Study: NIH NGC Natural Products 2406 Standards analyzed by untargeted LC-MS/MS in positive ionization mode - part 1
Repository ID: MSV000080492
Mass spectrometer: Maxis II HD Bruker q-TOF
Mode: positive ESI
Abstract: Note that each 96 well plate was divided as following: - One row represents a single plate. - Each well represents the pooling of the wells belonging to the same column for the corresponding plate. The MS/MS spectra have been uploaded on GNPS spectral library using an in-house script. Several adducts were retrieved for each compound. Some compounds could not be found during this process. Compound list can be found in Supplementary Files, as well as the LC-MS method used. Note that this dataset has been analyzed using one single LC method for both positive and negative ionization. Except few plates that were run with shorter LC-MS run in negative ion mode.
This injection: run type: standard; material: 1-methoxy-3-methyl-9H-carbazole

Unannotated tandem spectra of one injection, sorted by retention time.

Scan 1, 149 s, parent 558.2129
strong (>30%): 271.096
medium (5-30%): 123.044 148.050 272.099
weak (<5%): 149.059 161.060 225.090 253.086

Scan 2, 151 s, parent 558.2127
strong (>30%): 271.095
medium (5-30%): 123.044 148.052 149.058 161.058 253.086 272.100
weak (<5%): 135.043 225.093 271.048 558.216

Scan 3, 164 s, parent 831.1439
strong (>30%): 201.006 219.017 295.049 339.037 447.059 567.080
medium (5-30%): 164.987 182.997 233.048 251.057 277.044 309.024 321.030 357.050 429.051 448.070 465.075 568.089

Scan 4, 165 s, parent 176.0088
strong (>30%): 95.011 104.015
medium (5-30%): 73.987 76.998 86.004 86.998 94.956 94.985 95.998 99.990 108.013 109.986 116.006
weak (<5%): 85.027 124.007 134.976 146.006 156.988

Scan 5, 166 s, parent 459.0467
strong (>30%): 139.006 201.006 277.040 339.032 399.043
medium (5-30%): 157.018 197.031 217.032 219.021 233.047 242.994 251.059 267.049 295.047 321.023 357.049 358.071 381.033

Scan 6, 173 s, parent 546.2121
strong (>30%): 123.044 271.098
medium (5-30%): 148.050 149.060 161.060 272.101 393.131
weak (<5%): 124.048 225.091 253.087 257.079 529.192

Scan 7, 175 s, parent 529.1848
strong (>30%): 123.044 271.097
medium (5-30%): 148.052 149.060 161.059 272.101
weak (<5%): 124.050 137.058 150.063 225.093

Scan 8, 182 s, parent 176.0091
strong (>30%): 95.010 104.015
medium (5-30%): 76.993 86.002 86.993 96.001 97.006 103.992 105.009 108.011 116.004 125.011 146.008
weak (<5%): 89.954 100.983 102.952 107.114 161.989

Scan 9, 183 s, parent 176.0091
strong (>30%): 86.005 95.009 104.014
medium (5-30%): 76.996 86.993 95.998 105.007 116.006 125.010 146.010
weak (<5%): 78.993 79.023 80.991 87.049 99.006 103.897 117.005

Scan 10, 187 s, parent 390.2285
strong (>30%): 390.229
medium (5-30%): 84.045 105.069 121.063 131.087 143.083 147.080 157.101 159.117 163.076 182.100 195.114 197.132 211.148 225.174 267.170 285.186 372.212

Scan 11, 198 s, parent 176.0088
strong (>30%): 95.010 104.014 116.005
medium (5-30%): 76.999 86.007 86.992 95.998 116.996 125.011
weak (<5%): 78.998 94.958 97.996 99.005 105.008 107.991 109.992 125.145

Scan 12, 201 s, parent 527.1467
strong (>30%): 275.067
medium (5-30%): 276.072 293.079

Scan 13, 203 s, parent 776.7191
strong (>30%): 290.070 299.075 407.105
medium (5-30%): 121.028 275.068 331.048 398.102 408.107 524.139 524.641 525.142
weak (<5%): 253.085 282.055 291.068 292.064 300.078 313.038 416.111

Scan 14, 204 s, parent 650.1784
strong (>30%): 290.070 299.076 407.105
medium (5-30%): 121.027 224.044 253.085 282.050 283.063 291.066 331.049 408.108 524.133
weak (<5%): 281.064 313.033 314.046 398.099 416.110 524.639

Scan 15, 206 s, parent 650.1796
strong (>30%): 290.071 299.076 407.105
medium (5-30%): 121.027 233.046 235.078 239.074 253.087 282.059 283.060 300.074 313.038 329.038 331.043 398.327 400.159 524.147 524.629

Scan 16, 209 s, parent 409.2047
strong (>30%): 79.021 131.083 295.164
medium (5-30%): 105.067 117.067 135.114 145.098 151.069 155.089 157.102 159.117 177.089 193.100 213.166 239.179 257.192 267.177 285.185

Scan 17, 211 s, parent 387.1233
strong (>30%): 279.064
medium (5-30%): 115.053 135.044 159.043 236.045 264.040 280.067
weak (<5%): 121.027 131.048 208.051 209.053 249.048 265.044 387.122

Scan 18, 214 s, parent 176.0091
strong (>30%): 95.009 104.014
medium (5-30%): 86.003 86.991 97.996 116.004 125.012 146.007
weak (<5%): 73.077 85.983 88.071 89.995 90.987 95.067 100.982 104.144 107.990 119.917

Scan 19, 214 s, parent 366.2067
strong (>30%): 210.089
medium (5-30%): 153.964 167.074 182.089 183.099 198.097 211.093 234.096 289.108
weak (<5%): 107.082 194.101 195.110 259.067 262.123 265.147 275.124 277.214 329.075

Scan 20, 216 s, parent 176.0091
strong (>30%): 95.008 104.013 116.006
medium (5-30%): 76.998 77.987 86.001 86.992 95.997 125.010 146.014
weak (<5%): 79.020 87.996 94.983 106.999 108.009 113.017 117.002 134.979

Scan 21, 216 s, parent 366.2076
strong (>30%): 182.094 210.089
medium (5-30%): 109.103 117.065 150.914 151.112 167.069 183.068 194.078 214.042 234.087 246.085 247.111 248.106 265.990 288.158 294.115 330.182

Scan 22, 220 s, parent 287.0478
strong (>30%): 287.046
medium (5-30%): 120.021 123.115 138.034 152.002 212.991 244.027 245.031 255.016 271.011 272.018 273.023
weak (<5%): 103.055 152.039 181.062 209.048 231.017 246.022

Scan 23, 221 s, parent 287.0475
strong (>30%): 255.020 272.021 287.045
medium (5-30%): 118.041 152.001 154.990 244.033 245.029 271.014
weak (<5%): 89.041 105.070 121.029 123.006 153.981 176.039 211.142 237.048 273.037

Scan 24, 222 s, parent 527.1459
strong (>30%): 275.066
medium (5-30%): 107.964 177.133 200.196 222.893 236.962 238.062 250.081 253.084 257.143 276.076 293.077 349.093 372.173 391.094 392.101 449.319 527.141

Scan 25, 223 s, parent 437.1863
strong (>30%): 182.094 210.091 391.144 406.169
medium (5-30%): 167.072 168.083 180.079 183.055 196.073 211.097 212.070 226.085 375.123 376.119 392.148 405.158 407.169 437.192

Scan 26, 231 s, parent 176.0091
strong (>30%): 95.010 104.010 116.006
medium (5-30%): 77.002 86.005 86.993 97.995 116.998 125.011 146.015
weak (<5%): 97.000 102.956 105.015 109.988 118.001 124.887 125.096 126.999

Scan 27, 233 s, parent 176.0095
strong (>30%): 95.009 104.015 116.005
medium (5-30%): 86.002 88.002 95.998 97.001 116.999 125.011 146.008
weak (<5%): 86.097 96.936 98.987 99.006 105.012 107.001 108.997 123.023

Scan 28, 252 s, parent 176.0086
strong (>30%): 95.009 104.014
medium (5-30%): 76.997 77.986 86.002 92.986 96.000 116.006 125.011

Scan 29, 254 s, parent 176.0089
strong (>30%): 86.003 95.008 104.011
medium (5-30%): 86.999 96.007 112.844 116.001 116.121 125.010 126.010 146.007

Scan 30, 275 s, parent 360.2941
strong (>30%): 79.020 282.283
medium (5-30%): 97.099 105.032 109.099 125.099 128.108 142.122 149.131 170.188 247.248 264.267 265.253 283.262
